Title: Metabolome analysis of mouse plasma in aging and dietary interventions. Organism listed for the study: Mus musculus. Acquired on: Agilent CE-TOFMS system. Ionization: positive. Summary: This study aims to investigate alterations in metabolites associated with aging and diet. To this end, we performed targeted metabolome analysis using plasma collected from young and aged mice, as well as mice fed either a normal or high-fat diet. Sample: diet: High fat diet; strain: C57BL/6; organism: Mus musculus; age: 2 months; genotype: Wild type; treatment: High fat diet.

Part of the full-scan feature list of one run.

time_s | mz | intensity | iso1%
2990 | 66.550 | 5.0e3 | -
2991 | 385.298 | 2.7e3 | -
2991 | 68.068 | 2.7e3 | -
2992 | 134.997 | 6.0e3 | -
2992 | 116.997 | 6.0e3 | -
2992 | 84.961 | 3.2e3 | -
2993 | 165.063 | 4.2e3 | -
2994 | 93.054 | 4.3e3 | -
2994 | 68.998 | 5.6e3 | -
2995 | 66.658 | 4.3e3 | -
2996 | 67.171 | 3.4e3 | -
2996 | 64.980 | 2.7e3 | -
2998 | 385.291 | 2.8e3 | -
2998 | 97.171 | 5.7e3 | -
2998 | 117.009 | 3.0e3 | -
2999 | 93.050 | 4.5e3 | -
2999 | 68.023 | 3.8e3 | -
3000 | 107.072 | 3.8e3 | -
3003 | 377.330 | 3.3e3 | -
3004 | 151.089 | 4.1e3 | -
3005 | 107.069 | 4.2e3 | -
3006 | 65.855 | 1.1e4 | -
3006 | 162.991 | 4.4e3 | -
3006 | 64.980 | 2.6e3 | -
3008 | 116.986 | 4.3e3 | -
3008 | 66.728 | 3.9e3 | -
3008 | 66.578 | 4.7e3 | -
3008 | 151.095 | 3.9e3 | -
3008 | 487.366 | 3.1e3 | -
3010 | 66.686 | 4.3e3 | -
3010 | 66.875 | 3.6e3 | -
3010 | 377.323 | 3.2e3 | -
3011 | 66.263 | 7.5e3 | -
3012 | 297.245 | 2.9e3 | -
3015 | 297.239 | 2.7e3 | -
3016 | 165.063 | 3.5e3 | -
3016 | 67.026 | 3.1e3 | -
3016 | 162.990 | 4.4e3 | -
3017 | 66.535 | 4.9e3 | -
3017 | 66.705 | 4.0e3 | -
